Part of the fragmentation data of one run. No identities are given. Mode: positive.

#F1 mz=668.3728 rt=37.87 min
137.033	5
181.007	10
339.361	7
372.064	7
388.283	8
513.782	11
559.612	7
566.509	5
568.364	6
570.468	5
583.001	5
583.719	9
622.357	14
623.349	100
624.283	15
625.071	11
650.357	10
651.339	17

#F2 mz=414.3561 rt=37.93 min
111.043	16
112.104	10
128.953	17
171.006	17
189.015	39
190.021	20
277.861	12
301.140	49
302.144	100
326.926	12
326.955	13
344.974	18
348.809	11
379.295	11
397.319	11

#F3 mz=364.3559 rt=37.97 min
100.063	100
247.145	8
265.240	7
266.245	4
347.249	21

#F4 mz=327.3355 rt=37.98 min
98.984	100
111.043	5
153.069	12
174.992	20
179.112	4
215.070	9
229.098	4
233.036	24
234.037	4
251.047	10
310.309	5

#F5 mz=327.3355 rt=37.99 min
133.075	6
174.956	19
195.126	5
209.140	4
245.174	11
250.885	100
253.296	7
255.217	5
265.181	5
267.333	7
271.218	10
281.267	30
285.205	8
291.090	9
309.154	38
310.302	6

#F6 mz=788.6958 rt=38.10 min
184.047	7
435.352	100
603.578	11
647.453	21
712.595	9
745.265	9
770.592	10

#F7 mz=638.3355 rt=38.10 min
184.074	6
223.138	4
237.273	5
253.984	4
393.088	10
394.087	6
408.280	5
420.883	4
471.884	5
525.182	11
526.184	22
581.238	10
582.246	100
608.668	4

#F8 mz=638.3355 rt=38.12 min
556.229	4
581.435	9
582.214	100
582.966	4

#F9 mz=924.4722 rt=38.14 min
124.937	14
142.948	11
509.204	100
735.493	4
837.443	36

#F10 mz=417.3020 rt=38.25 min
170.014	9
205.981	22
334.171	49
400.211	100

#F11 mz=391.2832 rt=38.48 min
113.079	29
148.981	100
167.002	18
261.064	24
279.139	89
373.154	14

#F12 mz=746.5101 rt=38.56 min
364.223	100
383.197	55
605.501	34
728.493	41

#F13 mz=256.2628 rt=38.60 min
116.147	13
128.078	14
130.018	7
141.999	15
157.964	7
164.113	12
172.134	18
186.132	11
187.028	8
193.211	14
196.083	8
198.228	6
200.182	9
208.023	9
220.236	25
221.193	13
238.143	100
239.185	42

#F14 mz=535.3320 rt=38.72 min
367.145	11
423.208	100
479.271	22

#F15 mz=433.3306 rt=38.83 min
208.978	9
210.944	13
274.991	5
289.158	5
293.209	6
318.886	17
320.875	100
322.883	83
350.308	5
415.365	5
416.366	12

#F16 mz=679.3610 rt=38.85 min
270.247	31
381.187	34
388.034	35
413.185	51
431.321	51
545.083	38
574.954	28
595.321	72
601.556	58
614.312	33
616.716	29
619.771	60
623.598	30
643.498	40
652.464	30
660.513	66
661.573	100
662.626	58

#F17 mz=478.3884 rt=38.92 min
109.102	4
111.911	4
128.954	4
149.023	12
195.192	4
214.131	3
235.080	5
236.083	5
364.819	3
374.173	3
458.205	3
460.334	16
478.392	100

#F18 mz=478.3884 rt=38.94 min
432.459	5
433.310	100
460.336	10

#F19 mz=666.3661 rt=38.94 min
223.051	4
271.205	7
279.114	9
335.176	9
433.152	5
453.121	8
509.184	42
565.247	12
621.309	100

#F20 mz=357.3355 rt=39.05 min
115.012	16
132.980	8
219.184	5
222.205	5
243.302	9
245.104	36
267.111	6
268.872	21
285.210	7
296.253	9
296.964	4
300.071	4
321.317	10
323.067	4
339.271	100
340.079	22

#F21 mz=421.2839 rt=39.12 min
308.067	10
309.127	31
321.146	15
322.142	9
350.157	24
351.252	2
403.286	7
421.278	100

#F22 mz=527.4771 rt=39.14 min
224.105	4
261.129	4
268.056	4
326.232	6
340.662	6
353.237	6
437.308	5
442.106	6
464.567	4
467.277	30
468.269	4
469.339	14
470.283	6
471.329	9
482.479	19
509.391	100
510.435	53

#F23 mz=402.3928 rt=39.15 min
118.042	84
128.953	21
135.039	64
136.043	14
277.139	18
283.262	100
305.163	22
353.008	13
366.324	22
384.330	34
384.945	12

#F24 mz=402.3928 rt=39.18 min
135.020	30
139.006	17
149.116	12
197.099	21
218.141	15
233.203	14
274.190	21
277.145	14
283.334	79
299.193	32
305.226	12
313.245	28
339.300	19
342.092	21
366.409	37
374.242	13
384.228	100
385.169	22

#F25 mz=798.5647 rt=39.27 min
129.054	25
184.073	100
202.248	4
211.036	4
211.082	4
242.286	5
255.309	4
261.062	5
283.345	5
294.315	17
392.294	11
446.801	4
551.925	5
615.493	19
639.019	5
703.641	5
734.527	5
739.482	6

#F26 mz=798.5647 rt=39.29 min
184.050	12
392.261	10
407.228	9
526.374	11
544.333	17
564.441	10
602.453	7
615.709	8
657.568	21
713.441	5
737.432	8
738.712	8
739.499	47
740.418	6
742.365	22
755.592	6
762.589	9
780.536	100

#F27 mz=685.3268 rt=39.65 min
297.275	4
311.370	5
341.030	8
341.937	10
355.159	10
429.149	41
430.082	100
585.488	5
613.385	5
622.170	4
640.463	5
641.168	5
651.338	6
667.386	11
675.906	5

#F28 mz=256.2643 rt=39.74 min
88.121	71
102.041	55
111.030	26
125.102	27
135.173	28
144.068	20
157.971	19
160.956	50
164.039	20
166.193	25
178.108	25
184.208	18
201.232	37
202.209	36
220.221	17
238.107	67
239.144	100
246.057	28

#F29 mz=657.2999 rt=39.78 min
203.958	17
235.126	11
274.147	26
292.144	100
297.126	10
361.337	10
367.020	10
454.368	13
463.553	13
505.509	9
555.010	12
593.522	9
595.937	12
599.834	17
613.332	9
622.261	55
625.574	11
640.263	71

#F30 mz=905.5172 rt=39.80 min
282.928	18
623.533	6
645.471	100
663.531	5
698.596	4
720.532	26
818.498	13

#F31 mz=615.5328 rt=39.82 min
221.107	35
282.769	49
312.344	35
317.162	35
346.232	45
358.105	90
371.272	39
373.049	79
395.268	39
445.374	53
517.691	34
530.084	55
533.194	75
556.505	43
558.442	76
572.296	42
597.386	100
598.779	70

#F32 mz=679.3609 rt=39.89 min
340.188	18
422.180	15
431.453	17
441.287	25
491.354	10
517.155	12
539.251	14
591.312	13
594.271	11
615.472	19
621.474	18
635.136	11
636.950	11
643.612	11
658.420	17
661.455	100
662.856	14
664.345	15

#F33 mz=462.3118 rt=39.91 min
179.038	5
206.968	13
219.999	29
236.190	6
254.199	41
256.185	100
444.279	49
445.226	8

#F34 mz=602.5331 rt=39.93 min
411.194	12
414.293	13
440.436	17
444.374	15
447.321	14
465.396	17
467.521	17
517.135	38
529.415	13
538.943	22
539.599	100
543.175	13
545.417	18
555.539	13
557.601	97
567.510	15
584.402	99
585.464	12

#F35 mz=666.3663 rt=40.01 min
227.200	4
271.205	7
279.114	9
335.176	10
433.153	7
453.122	8
509.185	40
565.246	12
621.309	100

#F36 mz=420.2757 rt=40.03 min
321.159	100
363.206	6
420.275	47

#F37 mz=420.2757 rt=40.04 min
321.109	100
363.199	5

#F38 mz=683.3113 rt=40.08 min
309.151	8
502.527	5
665.433	13
666.272	100

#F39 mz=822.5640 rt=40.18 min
184.017	13
386.209	4
496.459	6
586.311	12
604.398	10
681.600	8
699.625	4
763.577	7
779.498	12
804.530	100
805.263	5

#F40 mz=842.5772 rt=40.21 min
113.032	4
133.958	4
144.083	4
173.017	4
184.073	100
195.003	27
207.998	8
503.316	5
670.482	7
687.046	5
701.536	6
766.835	4
792.295	5

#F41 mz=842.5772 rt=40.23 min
184.080	13
643.522	14
644.413	10
657.734	35
662.517	36
670.576	99
701.830	28
702.642	33
722.502	15
742.577	11
782.140	24
783.603	60
784.662	24
798.472	13
806.550	27
811.010	11
824.667	100
825.401	19

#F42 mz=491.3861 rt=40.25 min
109.101	63
128.954	66
163.855	44
177.016	45
264.249	40
298.707	46
473.344	100

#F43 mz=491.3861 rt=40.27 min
211.167	5
245.208	4
403.241	4
406.248	6
417.382	8
431.209	5
433.229	4
445.099	6
446.417	70
448.971	6
455.407	7
463.748	8
473.433	100

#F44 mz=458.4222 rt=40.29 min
156.075	5
174.085	49
325.280	100
375.182	6
440.331	15
441.264	14
442.271	8

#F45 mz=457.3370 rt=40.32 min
170.096	10
206.073	34
252.268	3
318.315	8
374.260	57
440.307	57
457.333	100

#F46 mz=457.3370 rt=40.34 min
170.049	7
174.068	18
206.038	18
325.308	41
374.237	49
375.205	5
440.334	100
441.334	12
457.340	39

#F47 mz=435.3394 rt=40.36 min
98.984	100
154.122	37
171.149	38
208.953	7
210.950	22
212.947	5

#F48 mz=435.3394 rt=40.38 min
127.150	15
128.079	9
141.106	10
142.138	10
154.060	11
171.093	25
210.901	12
276.106	15
277.178	19
290.181	22
291.120	28
295.214	11
320.930	35
322.118	11
322.909	100
324.902	35
417.321	27
418.395	19

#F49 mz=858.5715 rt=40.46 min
207.945	11
651.473	22
673.475	100
760.591	22
771.556	51
799.524	6
840.497	7

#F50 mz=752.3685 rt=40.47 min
184.073	100
185.076	11
457.374	4
473.369	11

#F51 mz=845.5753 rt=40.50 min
107.963	4
163.111	9
180.222	5
182.066	5
184.073	35
217.158	19
219.174	100
220.255	4
260.165	7
310.790	4
346.176	10
632.296	6
662.484	7
699.379	5
704.486	8
793.418	4
819.661	4

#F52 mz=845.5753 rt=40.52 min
203.084	4
217.134	15
219.177	27
346.184	23
506.289	7
564.336	100
576.318	19
577.385	4
631.618	7
632.388	74
688.301	10
704.700	4
786.414	13
802.673	14
803.755	5
827.481	19
828.814	6

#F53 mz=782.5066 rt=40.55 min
184.073	13
219.174	100
260.164	49
303.170	22
346.175	31

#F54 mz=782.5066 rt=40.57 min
219.196	5
260.103	34
303.180	7
346.127	34
564.344	100
641.561	6

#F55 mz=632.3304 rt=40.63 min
163.038	60
414.098	25
436.467	26
440.208	48
447.438	32
460.476	27
464.038	31
470.100	26
482.176	27
520.140	42
562.179	41
569.496	43
570.389	31
572.439	27
573.400	44
576.354	100
613.785	31
614.875	46

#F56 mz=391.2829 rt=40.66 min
137.052	17
148.962	69
167.079	36
175.119	15
237.111	19
242.046	25
261.251	33
263.259	21
277.229	42
279.210	41
294.329	100
305.786	28
316.886	19
321.285	21
325.157	32
333.334	41
372.258	7
374.265	15

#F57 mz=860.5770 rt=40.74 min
207.873	9
511.025	8
642.386	7
653.614	11
674.610	25
675.563	100
676.242	9
719.382	8
720.647	7
740.562	7
762.629	40
773.633	78
797.719	7
798.653	10
802.359	7
817.469	24
842.822	11
843.627	22

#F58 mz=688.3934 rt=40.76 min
341.849	37
349.307	25
380.438	28
403.420	63
405.401	41
431.061	27
433.260	35
497.521	31
531.410	30
573.380	29
583.371	25
588.014	31
603.320	42
606.038	24
613.545	54
618.283	29
631.920	37
670.699	100

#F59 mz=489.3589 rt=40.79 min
208.036	6
350.340	35
388.280	9
406.296	26
471.368	62
472.325	100
473.327	14

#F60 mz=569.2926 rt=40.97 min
401.106	18
457.168	100
513.231	16

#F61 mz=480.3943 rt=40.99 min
95.085	4
109.100	4
116.106	4
128.953	10
149.023	5
156.138	9
174.148	100
175.153	6
480.401	72

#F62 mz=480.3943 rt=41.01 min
434.349	20
435.288	100

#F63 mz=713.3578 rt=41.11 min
430.819	19
467.866	15
491.259	23
503.305	19
547.390	16
579.346	18
585.109	24
619.439	24
628.024	66
650.426	100
652.197	29
653.527	21
669.650	36
670.438	59
681.118	17
694.414	33
695.447	71
696.477	34

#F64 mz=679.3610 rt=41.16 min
321.231	34
322.284	74
340.041	100
341.088	25
511.161	24
524.100	13
525.208	22
539.316	20
552.332	13
553.246	15
566.160	13
581.290	45
594.051	44
595.313	45
609.272	36
634.537	22
661.263	26
662.424	34

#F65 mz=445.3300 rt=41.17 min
149.023	16
154.042	16
170.096	10
206.073	35
220.088	5
240.267	4
306.315	9
341.019	4
359.029	3
362.260	46
428.307	62
445.336	100

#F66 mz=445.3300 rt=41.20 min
139.001	9
140.999	7
170.113	6
206.049	17
240.255	11
242.280	6
253.310	4
287.166	10
289.101	8
306.323	9
307.218	29
362.227	42
363.204	9
417.439	4
427.411	10
428.273	100
429.195	29

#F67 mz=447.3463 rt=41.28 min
141.125	39
149.030	5
170.103	5
192.780	5
208.091	11
211.216	13
289.177	54
307.223	32
309.292	11
331.320	8
363.264	5
364.223	31
365.356	7
383.370	6
413.422	5
429.424	39
430.378	100
431.278	42

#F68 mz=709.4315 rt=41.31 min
377.308	17
403.027	11
519.707	17
528.653	11
531.326	15
549.298	12
589.521	21
607.459	14
611.786	43
624.117	27
649.672	12
652.871	12
663.730	14
672.834	17
673.631	20
690.674	100
691.666	92
699.959	22

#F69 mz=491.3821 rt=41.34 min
208.021	5
210.005	9
350.303	31
390.214	9
408.251	26
446.285	23
473.318	89
474.304	100

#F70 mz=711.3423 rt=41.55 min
337.406	5
521.477	5
530.578	4
590.691	4
612.995	10
626.334	8
692.491	8
694.254	100
704.729	6

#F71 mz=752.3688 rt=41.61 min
184.008	23
295.092	26
359.179	13
360.185	19
402.854	13
423.305	16
496.390	17
610.603	29
611.637	13
653.643	100
654.658	21
667.273	17
689.059	14
692.289	24
716.393	17
733.448	29
734.576	64
735.391	28

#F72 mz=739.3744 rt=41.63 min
378.419	16
530.312	28
584.604	14
597.612	25
598.508	27
612.088	15
615.538	21
641.340	39
651.468	18
675.909	30
677.137	16
680.576	54
693.691	23
694.464	100
695.647	23
720.588	65
721.745	61
722.679	19

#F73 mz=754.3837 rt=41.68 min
449.674	18
473.332	13
480.573	15
501.447	11
549.386	11
612.561	11
613.562	36
633.578	36
655.682	100
656.621	48
657.425	20
669.366	11
694.850	42
695.464	24
698.346	13
722.503	11
735.662	55
736.492	29

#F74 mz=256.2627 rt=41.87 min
88.092	17
97.098	9
112.143	16
116.101	15
136.179	8
186.109	8
197.003	8
212.159	13
214.135	27
238.190	100
239.181	68

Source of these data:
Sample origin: Mus musculus
Mass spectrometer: LTQ Orbitrap Velos
Sample: strain: C57BL/6J; method: LC-MS/MS lipidomics, positive mode, C18 150 mm; treatment: mock (PBS); extract: MPLEx chloroform/methanol, lipid phase; material: brain cortex; time: 1 days
Study: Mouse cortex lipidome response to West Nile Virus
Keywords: omics, lipidomics, WNV
